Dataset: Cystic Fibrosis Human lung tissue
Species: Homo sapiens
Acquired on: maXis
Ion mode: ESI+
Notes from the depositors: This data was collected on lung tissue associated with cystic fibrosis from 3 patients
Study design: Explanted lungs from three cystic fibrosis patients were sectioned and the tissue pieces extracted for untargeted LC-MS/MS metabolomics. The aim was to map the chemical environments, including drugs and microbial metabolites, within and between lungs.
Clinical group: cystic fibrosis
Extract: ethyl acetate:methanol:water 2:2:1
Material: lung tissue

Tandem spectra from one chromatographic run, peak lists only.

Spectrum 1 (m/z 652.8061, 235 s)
102.053:23 129.102:200 130.087:16 147.113:48 184.105:22 201.086:21 209.091:20 213.087:38 215.139:23 226.119:107 227.112:18 244.131:61 247.074:20 258.146:47 259.147:21 276.160:58 295.138:18 332.130:28 344.128:63 355.164:24 379.160:24 387.166:21 389.235:34 415.165:76 443.230:23 447.146:24 466.724:25 500.257:18 518.282:33 526.199:17 544.205:68 545.227:26 589.329:25 651.206:22 652.807:999

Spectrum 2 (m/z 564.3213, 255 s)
104.050:125 129.103:999 130.086:129 130.103:174 147.119:215 185.088:89 213.089:296 215.137:288 226.117:207 227.124:93 230.110:123 235.110:157 240.135:261 243.135:112 244.127:376 258.156:244 262.140:330 318.110:120 333.144:146 344.123:372 355.168:98 373.170:129 391.189:104 405.218:101 409.211:251 410.211:138 415.166:269 416.164:92 492.296:187 492.802:130 496.223:90 521.245:113 537.305:181 548.283:136 562.276:187 564.317:440

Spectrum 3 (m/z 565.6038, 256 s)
102.054:105 110.070:47 120.082:56 129.102:414 139.087:54 147.112:88 157.057:49 185.095:68 201.085:60 209.090:93 213.086:216 215.140:104 219.078:65 222.128:63 226.119:113 240.135:130 243.129:56 244.130:108 247.077:54 262.139:181 277.134:47 314.171:47 332.126:55 337.152:46 344.126:122 369.207:48 383.198:49 409.209:85 453.163:49 490.258:47 492.292:67 520.241:63 537.302:62 559.589:47 563.319:50 565.605:999

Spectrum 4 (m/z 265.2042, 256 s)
112.109:34 198.156:137 205.161:27 206.171:80 207.161:57 215.175:26 235.175:157 244.180:525 256.202:33 265.204:999

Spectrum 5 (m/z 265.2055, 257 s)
198.157:173 205.163:20 206.173:63 207.162:62 214.169:33 235.175:128 244.181:502 245.184:36 256.199:52 265.206:999

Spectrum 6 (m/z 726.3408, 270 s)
129.101:237 130.105:42 166.084:81 167.082:25 201.084:27 209.090:27 213.086:50 226.119:100 237.121:76 238.128:25 240.136:86 243.132:42 244.129:61 258.143:45 265.117:43 294.180:72 332.129:49 337.147:23 344.128:28 364.191:30 415.165:25 423.226:26 447.158:31 516.215:31 540.257:26 544.210:78 567.245:24 585.243:24 604.766:29 657.287:40 717.842:24 723.354:127 723.861:117 724.014:30 724.344:45 726.339:999

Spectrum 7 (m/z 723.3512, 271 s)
129.102:999 166.087:144 185.094:115 201.085:110 209.088:119 213.088:174 226.119:304 227.065:94 237.124:419 240.132:261 244.129:567 247.074:97 258.144:109 265.117:240 266.124:123 267.138:102 268.136:99 277.158:191 294.180:420 344.128:276 364.185:133 373.165:187 387.179:116 405.217:126 415.152:122 423.228:135 443.204:117 447.149:112 536.312:125 544.205:343 545.213:152 553.259:96 585.259:94 657.287:195 658.296:132 723.359:520

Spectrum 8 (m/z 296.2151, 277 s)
167.072:57 169.089:50 170.097:493 171.099:108 184.112:368 212.106:95 257.247:53 294.161:999

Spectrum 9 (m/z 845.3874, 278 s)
120.081:157 166.087:221 217.087:177 226.156:86 237.123:87 245.078:268 265.117:72 267.135:442 268.135:96 300.123:94 310.104:115 315.132:93 328.113:329 329.113:101 346.125:448 347.122:90 378.171:68 462.198:74 463.167:72 464.185:67 491.179:408 492.175:123 509.187:174 581.268:90 608.255:341 616.303:118 687.352:155 762.841:117 763.365:79 788.400:68 816.382:114 817.396:141 843.112:102 843.399:85 843.625:127 845.388:999

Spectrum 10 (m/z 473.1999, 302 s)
227.179:41 434.293:75 473.200:999

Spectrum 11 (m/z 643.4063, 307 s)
102.071:49 133.086:170 177.112:71 333.063:999 334.064:184 335.065:59 634.884:92 635.391:71 643.406:246

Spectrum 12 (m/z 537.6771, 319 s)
133.086:45 143.082:999 144.084:72 160.043:139 165.062:95 177.112:41 182.025:54 302.117:60 359.137:100 398.080:165 399.081:41 518.172:160 519.172:69 532.003:53

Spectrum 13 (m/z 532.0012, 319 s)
115.051:56 143.082:999 144.083:52 160.044:227 302.116:95 359.134:85 518.171:246

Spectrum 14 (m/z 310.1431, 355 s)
117.069:38 148.111:264 149.114:53 310.141:999

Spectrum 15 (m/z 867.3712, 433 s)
453.166:999 454.170:338 455.165:108

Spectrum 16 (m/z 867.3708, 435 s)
453.167:999 454.172:264 455.169:129

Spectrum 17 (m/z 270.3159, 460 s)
158.190:166 270.315:999

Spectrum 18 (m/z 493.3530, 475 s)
104.105:70 177.106:48 184.074:999 185.078:80 313.280:67 478.328:49 485.345:61

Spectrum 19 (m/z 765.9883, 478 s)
104.105:133 146.981:51 184.072:141 313.274:50 459.249:361 460.252:89 518.320:999 519.325:241 520.334:128 763.449:44 763.979:46

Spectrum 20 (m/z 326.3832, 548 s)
184.207:39 186.223:380 187.226:56 326.382:999

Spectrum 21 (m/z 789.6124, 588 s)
146.983:55 184.074:999 185.077:132 605.541:55 606.540:45 785.587:88 786.594:286 787.599:174

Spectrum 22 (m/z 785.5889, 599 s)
146.981:48 184.074:999 185.077:64 782.568:106 783.574:52 785.588:226

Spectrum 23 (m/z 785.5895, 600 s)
184.075:999 185.077:70 782.566:52 783.575:47 785.591:114

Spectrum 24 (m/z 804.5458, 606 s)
95.082:122 146.981:929 184.074:999 601.515:312 602.521:226 621.481:139 623.495:287 624.506:166 747.491:144 804.536:519

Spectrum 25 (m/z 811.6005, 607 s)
146.983:317 184.074:999 185.080:77 603.534:52 627.528:75 628.508:50 807.559:85 808.575:315 809.588:323

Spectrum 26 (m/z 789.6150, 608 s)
184.074:999 185.078:117 605.494:44 785.594:123 786.600:179 787.606:146 789.617:82

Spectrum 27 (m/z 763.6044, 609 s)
125.000:78 184.075:999 185.077:131 186.078:45 759.575:183 760.579:214 761.587:116

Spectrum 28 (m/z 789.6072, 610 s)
146.982:112 184.074:999 185.077:147 279.268:55 605.544:44 785.589:101 786.597:187 787.602:159 789.614:116

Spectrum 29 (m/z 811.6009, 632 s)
125.000:75 146.980:186 184.073:999 185.076:106 625.527:45 627.525:74 628.533:48 807.569:134 808.582:446 809.585:299 811.601:71

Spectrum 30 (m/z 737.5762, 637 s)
125.000:62 184.074:999 185.077:208 186.080:94 733.557:233 734.565:342 735.566:141

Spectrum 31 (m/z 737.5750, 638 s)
124.999:54 184.073:999 185.076:345 186.077:130 733.552:173 734.565:452 735.568:254

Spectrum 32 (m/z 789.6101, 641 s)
146.983:55 184.073:999 185.077:71 186.075:51 785.585:124 786.594:227 787.598:158 789.611:94

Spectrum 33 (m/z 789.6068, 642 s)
124.998:42 146.981:61 184.073:999 185.075:91 785.580:99 786.596:145 787.597:103 789.602:55

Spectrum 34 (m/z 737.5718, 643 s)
184.073:999 185.075:176 186.077:72 733.549:204 734.555:329 735.565:159

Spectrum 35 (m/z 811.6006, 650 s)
146.981:90 184.074:999 185.078:41 625.497:44 627.535:67 807.577:76 808.582:229 809.588:222 811.607:70

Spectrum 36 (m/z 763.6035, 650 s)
184.075:999 185.077:111 759.576:130 760.583:86 761.585:43

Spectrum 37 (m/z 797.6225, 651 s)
146.982:78 162.954:79 184.074:999 185.079:96 780.536:74 781.554:69 793.600:126 794.598:131 795.609:86

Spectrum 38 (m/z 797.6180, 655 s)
146.980:101 184.073:999 185.074:140 605.549:98 606.553:80 780.557:53 793.590:128 794.591:154 797.616:106

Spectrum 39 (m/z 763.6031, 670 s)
184.074:999 185.076:126 759.571:136 760.577:140 761.583:67

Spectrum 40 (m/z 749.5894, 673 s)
184.073:999 185.079:55 746.573:144 747.561:171 747.608:90 749.586:50
